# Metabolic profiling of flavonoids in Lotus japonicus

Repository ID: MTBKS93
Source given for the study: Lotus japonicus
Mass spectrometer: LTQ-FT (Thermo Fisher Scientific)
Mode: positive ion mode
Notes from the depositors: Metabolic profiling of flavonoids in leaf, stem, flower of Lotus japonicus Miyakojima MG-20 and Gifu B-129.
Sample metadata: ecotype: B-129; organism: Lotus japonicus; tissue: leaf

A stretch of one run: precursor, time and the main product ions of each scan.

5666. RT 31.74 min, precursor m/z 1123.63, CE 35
1065.57 | 100
1066.61 | 62
1105.68 | 23
1067.70 | 19
1106.64 | 15
994.60 | 9
1107.64 | 5
995.64 | 5
1037.62 | 4
1095.80 | 3
898.56 | 3
1096.65 | 3
863.61 | 2

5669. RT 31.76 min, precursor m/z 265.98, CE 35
249.22 | 100
248.59 | 7

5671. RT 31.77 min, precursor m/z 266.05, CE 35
249.04 | 100

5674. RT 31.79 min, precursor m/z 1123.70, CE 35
1065.61 | 100
1066.61 | 57
1105.65 | 24
1067.63 | 21
1106.63 | 14
994.50 | 6
1107.76 | 5
995.50 | 4
1095.65 | 4
898.64 | 2
863.54 | 2
1037.67 | 2

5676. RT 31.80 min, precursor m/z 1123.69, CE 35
1065.63 | 100
1066.59 | 64
1105.68 | 23
1067.70 | 17
1106.65 | 14
994.54 | 8
1107.67 | 6
1095.65 | 3
995.57 | 3
1037.71 | 3
1096.61 | 3
863.47 | 2

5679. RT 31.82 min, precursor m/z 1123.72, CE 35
1065.64 | 100
1066.62 | 57
1105.69 | 24
1067.68 | 19
1106.70 | 14
994.57 | 8
1107.78 | 5
995.56 | 4
1095.59 | 4
1037.69 | 3
863.45 | 3
1096.69 | 2
1038.66 | 2

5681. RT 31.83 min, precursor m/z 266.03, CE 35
249.04 | 100

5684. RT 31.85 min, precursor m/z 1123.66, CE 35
1065.60 | 100
1066.63 | 64
1105.59 | 24
1067.74 | 17
1106.63 | 16
994.64 | 7
1107.76 | 6
995.61 | 4
1037.57 | 3
1095.48 | 3
1096.69 | 2
1038.66 | 2

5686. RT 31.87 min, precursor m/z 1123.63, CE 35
1065.63 | 100
1066.65 | 61
1105.63 | 23
1067.75 | 18
1106.69 | 16
994.55 | 7
1107.77 | 5
1095.54 | 4
995.58 | 4
1037.66 | 4
1038.66 | 3
863.45 | 3
1096.75 | 2
864.44 | 2

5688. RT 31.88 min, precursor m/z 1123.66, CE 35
1065.68 | 100
1066.65 | 62
1105.63 | 23
1067.71 | 20
1106.66 | 18
1107.74 | 7
994.55 | 7
995.56 | 4
1095.71 | 4
1037.66 | 4
863.39 | 3
1096.72 | 3
1038.65 | 3

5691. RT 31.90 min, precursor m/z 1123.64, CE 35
1065.63 | 100
1066.64 | 59
1105.64 | 21
1067.72 | 19
1106.67 | 13
994.54 | 8
1107.76 | 6
995.61 | 5
1037.61 | 5
1095.60 | 4
863.46 | 3
1096.78 | 2
898.60 | 2

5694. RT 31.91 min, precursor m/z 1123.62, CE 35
1065.61 | 100
1066.65 | 61
1105.68 | 23
1067.74 | 21
1106.65 | 15
994.49 | 7
1107.70 | 6
995.59 | 4
1095.59 | 3
1037.67 | 3
1038.71 | 3
863.44 | 2

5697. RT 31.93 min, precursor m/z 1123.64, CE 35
1065.58 | 100
1066.60 | 66
1105.62 | 25
1067.71 | 17
1106.65 | 14
994.51 | 7
1107.75 | 5
1037.54 | 4
995.53 | 4
1095.66 | 4
863.51 | 2
948.60 | 2

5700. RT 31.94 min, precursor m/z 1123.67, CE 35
1065.59 | 100
1066.61 | 63
1105.59 | 23
1067.70 | 20
1106.65 | 14
994.60 | 8
1107.68 | 5
1095.62 | 4
995.60 | 4
1037.59 | 4
1038.68 | 2
1096.67 | 2

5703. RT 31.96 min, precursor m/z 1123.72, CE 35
1065.60 | 100
1066.64 | 60
1105.58 | 23
1067.66 | 20
1106.62 | 17
994.58 | 9
1107.65 | 7
995.55 | 5
1037.64 | 3
1095.63 | 3
863.53 | 3
1038.64 | 3

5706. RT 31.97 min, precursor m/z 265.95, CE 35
249.06 | 100

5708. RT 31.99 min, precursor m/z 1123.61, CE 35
1065.65 | 100
1066.66 | 60
1105.69 | 21
1067.64 | 18
1106.71 | 13
994.58 | 6
1107.74 | 5
995.62 | 4
1037.63 | 4
1095.69 | 3
1038.65 | 3
1096.62 | 3
863.43 | 2
898.64 | 2

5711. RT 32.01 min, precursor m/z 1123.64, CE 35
1065.64 | 100
1066.64 | 59
1105.62 | 22
1067.73 | 16
1106.64 | 12
994.56 | 6
1107.70 | 5
995.53 | 4
1037.66 | 4
1095.65 | 4
1038.71 | 3

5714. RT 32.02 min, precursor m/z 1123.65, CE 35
1065.57 | 100
1066.64 | 68
1105.63 | 24
1067.63 | 18
1106.67 | 15
994.55 | 9
995.60 | 5
1107.67 | 5
1095.42 | 4
1038.63 | 3
1037.50 | 3
863.51 | 2

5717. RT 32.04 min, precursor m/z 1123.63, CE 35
1065.65 | 100
1066.65 | 62
1105.66 | 23
1067.64 | 19
1106.67 | 14
994.54 | 8
1107.73 | 5
995.61 | 5
1095.66 | 5
1037.67 | 3
1096.63 | 3
1038.69 | 3
863.35 | 3

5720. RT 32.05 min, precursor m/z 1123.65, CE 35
1065.69 | 100
1066.65 | 68
1105.67 | 19
1067.74 | 19
1106.69 | 14
994.63 | 8
1107.68 | 4
995.61 | 4
1037.64 | 3
863.42 | 3
1038.69 | 3
1095.64 | 2
1096.69 | 2

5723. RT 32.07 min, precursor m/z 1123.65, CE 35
1065.61 | 100
1066.64 | 68
1105.61 | 25
1067.66 | 20
1106.73 | 17
994.57 | 8
1107.83 | 6
1095.64 | 4
1037.72 | 4
995.61 | 4
1038.69 | 3
863.55 | 2
1096.74 | 2

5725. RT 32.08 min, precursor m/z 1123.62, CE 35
1065.59 | 100
1066.62 | 52
1105.65 | 23
1067.74 | 18
1106.64 | 13
994.51 | 7
995.64 | 5
1107.69 | 5
1095.62 | 4
1037.65 | 3
898.64 | 2

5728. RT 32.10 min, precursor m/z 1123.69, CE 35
1065.63 | 100
1066.64 | 58
1105.62 | 26
1067.59 | 20
1106.69 | 18
994.60 | 7
1107.72 | 5
1095.64 | 4
995.60 | 4
1038.66 | 3
1037.71 | 3
863.44 | 3
1061.64 | 2
1096.73 | 2

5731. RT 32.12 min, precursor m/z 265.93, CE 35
249.05 | 100

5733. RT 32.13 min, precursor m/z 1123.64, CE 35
1065.65 | 100
1066.69 | 64
1105.60 | 25
1067.70 | 17
1106.66 | 15
994.64 | 8
1107.70 | 5
995.65 | 4
1095.64 | 3
1038.69 | 3
863.50 | 3
1037.79 | 3
864.57 | 3

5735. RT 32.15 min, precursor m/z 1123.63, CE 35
1065.64 | 100
1066.65 | 59
1105.65 | 26
1067.65 | 18
1106.62 | 15
994.55 | 9
995.59 | 5
1107.63 | 5
1095.68 | 3
1037.62 | 3
863.48 | 3
1038.66 | 2

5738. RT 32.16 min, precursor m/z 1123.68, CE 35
1065.63 | 100
1066.64 | 58
1105.64 | 22
1067.66 | 20
1106.66 | 16
994.61 | 7
995.62 | 5
1107.70 | 4
1037.69 | 4
1095.63 | 3
1038.60 | 3
863.61 | 2

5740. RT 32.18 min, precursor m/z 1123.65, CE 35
1065.60 | 100
1066.66 | 58
1105.66 | 23
1067.65 | 18
1106.64 | 14
994.53 | 7
1107.73 | 6
995.61 | 4
1037.62 | 4
1095.68 | 2
863.48 | 2
1096.60 | 2
1038.58 | 2

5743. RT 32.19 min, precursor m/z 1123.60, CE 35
1065.59 | 100
1066.59 | 64
1067.59 | 24
1105.65 | 23
1106.63 | 19
994.57 | 9
1107.64 | 5
995.59 | 5
1037.64 | 4
1095.57 | 4
1038.68 | 3
1061.80 | 3
863.45 | 3
1096.78 | 2

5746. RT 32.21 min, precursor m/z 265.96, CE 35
249.07 | 100

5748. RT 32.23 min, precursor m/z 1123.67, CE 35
1065.60 | 100
1066.61 | 63
1105.60 | 20
1067.70 | 18
1106.61 | 16
994.56 | 7
995.54 | 5
1037.62 | 4
1107.67 | 4
1095.64 | 4
863.49 | 2
1038.65 | 2
996.65 | 2

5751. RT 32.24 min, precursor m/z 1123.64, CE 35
1065.67 | 100
1066.64 | 61
1105.69 | 25
1067.72 | 17
1106.73 | 15
994.52 | 7
995.63 | 6
1037.57 | 5
1107.73 | 5
1095.75 | 4
1038.60 | 3
863.35 | 2
1096.80 | 2

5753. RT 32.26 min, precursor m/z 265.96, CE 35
249.17 | 100

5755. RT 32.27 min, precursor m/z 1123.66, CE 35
1065.68 | 100
1066.66 | 63
1105.64 | 23
1067.72 | 22
1106.69 | 16
994.60 | 7
1107.68 | 6
995.57 | 5
1095.73 | 4
1037.56 | 3
863.51 | 3
864.53 | 2
898.46 | 2
1096.75 | 2

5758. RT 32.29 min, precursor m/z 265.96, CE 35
249.14 | 100

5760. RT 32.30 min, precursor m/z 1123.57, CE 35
1065.57 | 100
1066.65 | 68
1105.60 | 23
1067.75 | 21
1106.66 | 13
994.57 | 7
1107.68 | 6
995.70 | 5
1037.61 | 5
1038.62 | 4
1095.54 | 3
863.41 | 3
1096.63 | 3

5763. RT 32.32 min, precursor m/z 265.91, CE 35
249.06 | 100

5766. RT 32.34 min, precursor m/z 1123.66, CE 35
1065.63 | 100
1066.66 | 58
1105.63 | 22
1067.72 | 19
1106.64 | 15
994.55 | 8
1107.78 | 6
995.66 | 5
1095.59 | 4
1037.70 | 4
1038.74 | 3
863.49 | 2

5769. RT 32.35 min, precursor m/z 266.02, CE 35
249.07 | 100

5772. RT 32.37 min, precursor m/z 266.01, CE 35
249.04 | 100

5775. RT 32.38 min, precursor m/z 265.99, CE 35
249.06 | 100

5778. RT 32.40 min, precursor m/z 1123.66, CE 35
1065.64 | 100
1066.63 | 63
1067.62 | 22
1105.65 | 22
1106.65 | 16
994.76 | 9
1107.72 | 6
1037.66 | 4
1095.67 | 3
1038.71 | 3
995.68 | 3
1096.69 | 3
898.53 | 2
863.50 | 2

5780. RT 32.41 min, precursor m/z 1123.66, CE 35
1065.62 | 100
1066.65 | 57
1105.69 | 22
1067.60 | 18
1106.64 | 13
994.60 | 6
1107.62 | 5
995.60 | 4
1095.75 | 3
1037.59 | 3
1038.61 | 3
863.50 | 2
898.53 | 2

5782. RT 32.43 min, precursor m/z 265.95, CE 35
249.05 | 100

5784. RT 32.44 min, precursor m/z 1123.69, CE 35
1065.61 | 100
1066.61 | 67
1105.67 | 26
1067.61 | 24
1106.64 | 18
994.56 | 7
1107.73 | 6
1037.63 | 5
995.58 | 4
1095.68 | 4
1038.64 | 3
863.44 | 2

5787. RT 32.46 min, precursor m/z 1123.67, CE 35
1065.65 | 100
1066.62 | 64
1105.73 | 25
1067.75 | 18
1106.71 | 13
994.65 | 8
1107.80 | 6
995.72 | 5
1096.62 | 4
1095.67 | 3
1037.58 | 3
1038.65 | 3

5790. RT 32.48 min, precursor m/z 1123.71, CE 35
1065.67 | 100
1066.65 | 55
1105.66 | 22
1067.65 | 21
1106.69 | 16
994.54 | 6
995.63 | 5
1107.70 | 4
863.50 | 3
1037.73 | 3
1095.68 | 3
1038.73 | 2
1096.74 | 2

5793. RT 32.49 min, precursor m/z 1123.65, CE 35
1065.63 | 100
1066.67 | 60
1105.65 | 25
1067.69 | 18
1106.69 | 18
994.58 | 6
1107.75 | 6
995.57 | 4
1038.65 | 3
1095.57 | 3
1037.65 | 3
863.49 | 2

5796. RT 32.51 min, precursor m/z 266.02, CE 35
249.06 | 100

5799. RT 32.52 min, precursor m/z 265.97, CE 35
249.04 | 100

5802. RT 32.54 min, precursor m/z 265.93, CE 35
249.02 | 100

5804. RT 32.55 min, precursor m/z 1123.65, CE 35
1065.55 | 100
1066.60 | 59
1105.59 | 23
1067.62 | 21
1106.64 | 17
994.60 | 7
1107.87 | 6
995.57 | 6
1037.57 | 3
1038.66 | 3
1095.50 | 3
863.49 | 2

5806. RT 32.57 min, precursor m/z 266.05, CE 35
249.14 | 100

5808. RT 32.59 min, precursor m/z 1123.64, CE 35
1065.57 | 100
1066.64 | 63
1105.63 | 22
1067.64 | 17
1106.65 | 14
994.50 | 7
995.62 | 6
1037.65 | 4
1107.71 | 4
1095.55 | 3
863.50 | 3
1038.63 | 3

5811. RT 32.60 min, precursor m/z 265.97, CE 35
249.01 | 100

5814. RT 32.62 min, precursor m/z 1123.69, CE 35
1065.66 | 100
1066.63 | 57
1105.68 | 23
1067.71 | 19
1106.67 | 15
994.54 | 7
1107.69 | 5
1037.70 | 5
995.58 | 4
1038.62 | 3
1095.68 | 3
863.60 | 3
898.65 | 2
1096.62 | 2

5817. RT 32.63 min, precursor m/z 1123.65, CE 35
1065.64 | 100
1066.66 | 62
1105.66 | 21
1067.63 | 20
1106.67 | 13
994.60 | 7
1107.77 | 5
995.67 | 5
1038.67 | 4
1095.66 | 3
1037.71 | 3
863.43 | 2
1096.76 | 2
898.53 | 2

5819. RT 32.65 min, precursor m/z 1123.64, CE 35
1065.59 | 100
1066.66 | 57
1105.63 | 23
1067.68 | 20
1106.68 | 15
994.59 | 6
995.65 | 4
1107.75 | 4
1095.59 | 4
1038.66 | 3
1037.77 | 3
863.37 | 3

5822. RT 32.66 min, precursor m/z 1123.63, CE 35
1065.63 | 100
1066.67 | 58
1105.62 | 24
1067.64 | 19
1106.69 | 17
994.54 | 8
1107.78 | 5
1095.67 | 5
995.59 | 4
1037.56 | 3
863.31 | 3
864.53 | 2
1038.58 | 2
1096.80 | 2

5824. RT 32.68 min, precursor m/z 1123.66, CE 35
1065.65 | 100
1066.67 | 63
1105.67 | 23
1067.66 | 18
1106.70 | 15
994.59 | 9
1107.71 | 4
995.58 | 4
1095.66 | 3
1037.58 | 3
1038.55 | 2
863.44 | 2
948.66 | 2

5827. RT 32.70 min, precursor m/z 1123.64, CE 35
1065.61 | 100
1066.61 | 59
1105.62 | 23
1067.69 | 17
1106.61 | 14
994.64 | 7
1107.70 | 4
995.64 | 4
1037.63 | 4
1095.68 | 3
863.56 | 3
1096.53 | 2

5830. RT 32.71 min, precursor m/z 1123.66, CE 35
1065.63 | 100
1066.65 | 58
1105.63 | 23
1067.66 | 18
1106.70 | 13
1107.78 | 5
994.59 | 5
995.68 | 5
1037.67 | 4
1095.63 | 4
863.41 | 3
1038.72 | 2

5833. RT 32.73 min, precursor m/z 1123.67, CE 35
1065.66 | 100
1066.66 | 60
1105.63 | 21
1067.72 | 17
1106.67 | 16
994.52 | 6
995.55 | 5
1107.79 | 4
1037.62 | 3
1096.65 | 3
1038.63 | 3
1095.62 | 3
863.39 | 2

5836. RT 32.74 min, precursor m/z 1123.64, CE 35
1065.63 | 100
1066.67 | 63
1105.61 | 24
1067.71 | 17
1106.74 | 16
994.57 | 7
1107.75 | 5
1095.59 | 5
995.62 | 4
1037.62 | 4
1038.67 | 3
863.48 | 3

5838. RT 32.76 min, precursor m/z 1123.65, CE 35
1065.63 | 100
1066.64 | 59
1105.66 | 20
1067.66 | 18
1106.65 | 15
994.53 | 8
1037.65 | 5
1107.76 | 4
995.56 | 4
1095.72 | 4
1038.65 | 3
1096.76 | 2

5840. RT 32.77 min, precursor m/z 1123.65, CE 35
1065.64 | 100
1066.66 | 67
1105.66 | 23
1067.70 | 20
1106.69 | 15
994.59 | 7
995.58 | 5
1107.62 | 5
1038.63 | 4
1095.59 | 4
1037.63 | 3
863.42 | 3
1096.59 | 2

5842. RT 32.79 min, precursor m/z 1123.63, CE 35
1065.62 | 100
1066.59 | 63
1105.63 | 24
1067.74 | 21
1106.67 | 16
994.56 | 7
1107.83 | 7
995.53 | 5
1095.51 | 3
1037.66 | 3
1038.68 | 3
863.59 | 3
898.66 | 2
1096.73 | 2

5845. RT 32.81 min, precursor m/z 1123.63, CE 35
1065.60 | 100
1066.65 | 67
1105.64 | 26
1106.63 | 18
1067.76 | 17
994.52 | 10
1107.75 | 6
995.54 | 4
1037.60 | 4
1095.71 | 4
1038.74 | 3
863.50 | 2

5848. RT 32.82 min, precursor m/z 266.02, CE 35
249.07 | 100

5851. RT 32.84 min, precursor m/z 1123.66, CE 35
1065.60 | 100
1066.59 | 61
1105.57 | 24
1067.73 | 18
1106.62 | 16
994.63 | 7
1107.60 | 5
995.61 | 5
1037.56 | 4
863.51 | 4
1038.60 | 3
1095.58 | 3

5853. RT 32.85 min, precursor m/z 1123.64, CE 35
1065.58 | 100
1066.58 | 60
1105.56 | 25
1067.71 | 22
1106.61 | 15
994.58 | 9
1107.89 | 6
995.59 | 3
1095.58 | 3
1037.60 | 2

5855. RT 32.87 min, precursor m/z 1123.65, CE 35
1065.66 | 100
1066.63 | 58
1105.68 | 23
1067.65 | 17
1106.68 | 16
994.63 | 7
1107.67 | 5
995.60 | 4
1037.68 | 4
1095.68 | 3
1096.60 | 3
1038.73 | 3
863.48 | 2

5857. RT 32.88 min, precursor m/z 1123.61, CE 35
1065.60 | 100
1066.59 | 57
1105.70 | 26
1067.68 | 17
1106.62 | 17
994.57 | 7
1107.71 | 5
995.65 | 5
1095.69 | 3
863.46 | 3
1037.64 | 3
1038.61 | 3

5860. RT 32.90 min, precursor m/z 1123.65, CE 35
1065.60 | 100
1066.61 | 65
1105.58 | 22
1067.62 | 17
1106.61 | 15
994.62 | 8
995.55 | 4
1107.61 | 4
1095.67 | 4
1037.64 | 2
1096.69 | 2
863.60 | 2
1061.68 | 2
1038.62 | 2

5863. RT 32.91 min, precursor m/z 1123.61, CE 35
1065.66 | 100
1066.64 | 60
1105.68 | 22
1067.61 | 19
1106.67 | 16
994.67 | 8
995.64 | 5
1107.66 | 4
1095.70 | 3
1037.69 | 3
863.48 | 3
1038.62 | 3
1096.65 | 3

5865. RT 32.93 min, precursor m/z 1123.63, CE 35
1065.65 | 100
1066.62 | 58
1105.67 | 23
1067.62 | 19
1106.67 | 14
994.51 | 7
1107.64 | 6
995.62 | 5
1037.61 | 4
1095.62 | 3
863.40 | 3
948.56 | 2
1038.72 | 2
1096.72 | 2

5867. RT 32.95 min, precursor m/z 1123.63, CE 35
1065.60 | 100
1066.59 | 63
1105.62 | 22
1067.72 | 20
1106.66 | 18
994.57 | 7
995.61 | 6
1107.77 | 5
1095.57 | 3
1037.77 | 3
1038.66 | 2
863.53 | 2

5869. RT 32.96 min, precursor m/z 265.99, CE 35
249.02 | 100

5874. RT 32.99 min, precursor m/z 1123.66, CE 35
1065.63 | 100
1066.64 | 57
1105.62 | 23
1067.71 | 18
1106.65 | 15
994.56 | 8
995.86 | 6
1107.76 | 5
1095.61 | 4
1038.54 | 4
1037.60 | 3
863.50 | 2

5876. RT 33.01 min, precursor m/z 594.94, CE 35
433.00 | 100
287.15 | 28
449.10 | 4

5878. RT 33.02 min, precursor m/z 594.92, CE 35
433.03 | 100
287.09 | 26
449.02 | 4

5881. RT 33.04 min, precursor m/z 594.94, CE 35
432.97 | 100
287.11 | 27
449.12 | 4

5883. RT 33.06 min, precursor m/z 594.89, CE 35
433.02 | 100
287.06 | 27
449.11 | 5

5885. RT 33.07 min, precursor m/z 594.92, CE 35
433.04 | 100
287.11 | 28
449.09 | 4

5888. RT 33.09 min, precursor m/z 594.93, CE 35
433.01 | 100
287.09 | 26
449.17 | 4

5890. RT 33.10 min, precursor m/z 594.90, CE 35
432.99 | 100
287.15 | 28
449.16 | 5

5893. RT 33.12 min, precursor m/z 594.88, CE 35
433.01 | 100
287.15 | 26
449.09 | 5

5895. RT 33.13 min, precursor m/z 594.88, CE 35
433.02 | 100
287.12 | 26
449.03 | 4

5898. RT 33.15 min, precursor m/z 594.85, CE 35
433.01 | 100
287.15 | 27
449.14 | 6

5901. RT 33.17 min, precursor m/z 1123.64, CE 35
1065.65 | 100
1066.66 | 59
1105.66 | 22
1067.64 | 18
1106.68 | 15
994.59 | 8
1107.63 | 5
1095.74 | 4
995.65 | 4
1037.64 | 3
863.50 | 2
1038.61 | 2
1096.77 | 2
